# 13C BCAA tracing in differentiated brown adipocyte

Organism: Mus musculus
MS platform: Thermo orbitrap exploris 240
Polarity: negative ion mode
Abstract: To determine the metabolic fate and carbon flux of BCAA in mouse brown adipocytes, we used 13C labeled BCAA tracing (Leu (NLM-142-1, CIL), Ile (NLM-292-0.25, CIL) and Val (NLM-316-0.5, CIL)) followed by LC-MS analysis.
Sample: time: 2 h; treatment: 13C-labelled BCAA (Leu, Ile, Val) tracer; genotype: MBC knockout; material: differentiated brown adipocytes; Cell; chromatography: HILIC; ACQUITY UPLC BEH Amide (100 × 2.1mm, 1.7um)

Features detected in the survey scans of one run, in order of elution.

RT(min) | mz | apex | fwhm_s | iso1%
1.45 | 288.926 | 2.2e5 | 24 | -
1.45 | 297.135 | 2.0e5 | 11 | -
1.45 | 333.111 | 1.4e5 | 14 | -
1.45 | 325.126 | 1.4e5 | 10 | -
1.45 | 282.110 | 1.2e5 | 8 | -
1.45 | 120.052 | 1.2e5 | 11 | -
1.45 | 267.091 | 9.9e4 | 17 | -
1.45 | 227.202 | 8.8e4 | 24 | -
1.45 | 341.040 | 7.3e4 | 39 | -
1.45 | 116.973 | 7.3e4 | 17 | -
1.45 | 419.301 | 7.1e4 | 9 | -
1.46 | 351.004 | 8.2e5 | 10 | -
1.46 | 101.024 | 7.5e5 | 8 | -
1.46 | 188.946 | 6.4e5 | 6 | -
1.46 | 353.001 | 5.5e5 | 10 | 18
1.46 | 202.061 | 4.5e5 | 12 | -
1.46 | 71.014 | 4.2e5 | 10 | -
1.46 | 205.035 | 2.9e5 | 10 | -
1.46 | 249.113 | 2.4e5 | 23 | -
1.46 | 363.004 | 7.8e4 | 8 | -
1.46 | 418.902 | 6.4e4 | 7 | -
1.46 | 277.033 | 6.2e4 | 4 | -
1.48 | 333.995 | 4.0e5 | 17 | -
1.48 | 120.054 | 4.0e5 | 8 | -
1.48 | 286.929 | 2.8e5 | 26 | -
1.48 | 394.923 | 9.5e4 | 7 | -
1.48 | 263.103 | 8.6e4 | 16 | -
1.48 | 155.012 | 8.1e4 | 5 | -
1.48 | 338.042 | 7.9e4 | 41 | -
1.48 | 205.160 | 6.5e4 | 12 | -
1.48 | 392.926 | 6.5e4 | 11 | -
1.49 | 190.944 | 6.7e5 | 4 | -
1.49 | 450.048 | 4.0e5 | 10 | 28
1.49 | 316.921 | 3.7e5 | 43 | -
1.49 | 179.056 | 2.6e5 | 10 | -
1.49 | 209.013 | 2.1e5 | 6 | -
1.49 | 188.938 | 1.6e5 | 16 | -
1.49 | 209.067 | 1.5e5 | 10 | -
1.49 | 202.065 | 1.5e5 | 11 | -
1.49 | 335.109 | 7.4e4 | 9 | -
1.49 | 317.099 | 7.3e4 | 9 | -
1.49 | 135.971 | 6.9e4 | 22 | -
1.49 | 381.153 | 6.7e4 | 8 | -
1.51 | 308.994 | 3.5e5 | 10 | -
1.51 | 122.061 | 3.4e5 | 30 | -
1.51 | 310.991 | 2.6e5 | 8 | -
1.51 | 179.038 | 1.6e5 | 6 | -
1.51 | 377.908 | 1.0e5 | 27 | -
1.51 | 194.951 | 6.7e4 | 18 | -
1.51 | 348.868 | 6.3e4 | 7 | -
1.52 | 331.998 | 5.9e5 | 17 | -
1.52 | 235.985 | 1.7e5 | 8 | -
1.52 | 112.004 | 1.3e5 | 12 | -
1.52 | 384.007 | 1.2e5 | 18 | -
1.52 | 83.025 | 1.0e5 | 16 | -
1.52 | 312.988 | 7.7e4 | 7 | -
1.53 | 151.007 | 9.3e5 | 12 | 7
1.53 | 406.883 | 4.4e5 | 15 | 15
1.53 | 291.900 | 3.5e5 | 19 | -
1.53 | 91.059 | 2.9e5 | 29 | -
1.53 | 487.093 | 2.4e5 | 9 | 27
1.53 | 118.050 | 2.0e5 | 18 | -
1.53 | 485.870 | 1.7e5 | 16 | -
1.53 | 347.971 | 1.2e5 | 12 | -
1.53 | 347.861 | 1.0e5 | 15 | -
1.53 | 457.303 | 1.0e5 | 13 | -
1.53 | 191.958 | 7.1e4 | 6 | -
1.53 | 97.004 | 7.0e4 | 17 | -
1.55 | 147.962 | 4.9e5 | 17 | -
1.55 | 188.967 | 1.5e5 | 11 | -
1.55 | 80.965 | 1.3e5 | 10 | -
1.55 | 149.046 | 1.2e5 | 16 | -
1.55 | 190.965 | 9.4e4 | 15 | -
1.55 | 248.080 | 9.4e4 | 27 | -
1.55 | 617.831 | 7.6e4 | 6 | -
1.55 | 285.943 | 7.6e4 | 9 | -
1.55 | 339.004 | 7.2e4 | 6 | -
1.56 | 405.890 | 3.4e5 | 14 | -
1.56 | 202.060 | 3.3e5 | 8 | -
1.56 | 487.867 | 2.1e5 | 17 | -
1.56 | 296.994 | 1.7e5 | 14 | -
1.56 | 331.888 | 1.6e5 | 16 | -
1.56 | 116.035 | 1.4e5 | 41 | -
1.56 | 369.015 | 8.8e4 | 8 | -
1.56 | 381.991 | 8.5e4 | 17 | -
1.56 | 419.114 | 8.2e4 | 14 | -
1.56 | 285.939 | 7.8e4 | 4 | -
1.56 | 87.045 | 7.1e4 | 17 | -
1.58 | 145.965 | 8.7e5 | 16 | -
1.58 | 614.830 | 2.9e5 | 14 | -
1.58 | 289.980 | 1.3e5 | 13 | -
1.58 | 418.120 | 1.3e5 | 11 | -
1.58 | 632.801 | 1.1e5 | 10 | -
1.58 | 144.966 | 8.3e4 | 8 | -
1.59 | 207.953 | 5.8e5 | 31 | -
1.59 | 190.939 | 2.7e5 | 13 | -
1.59 | 207.005 | 1.0e5 | 57 | -
1.59 | 327.005 | 9.2e4 | 11 | -
1.59 | 201.059 | 7.9e4 | 18 | -
1.59 | 501.844 | 7.9e4 | 21 | -
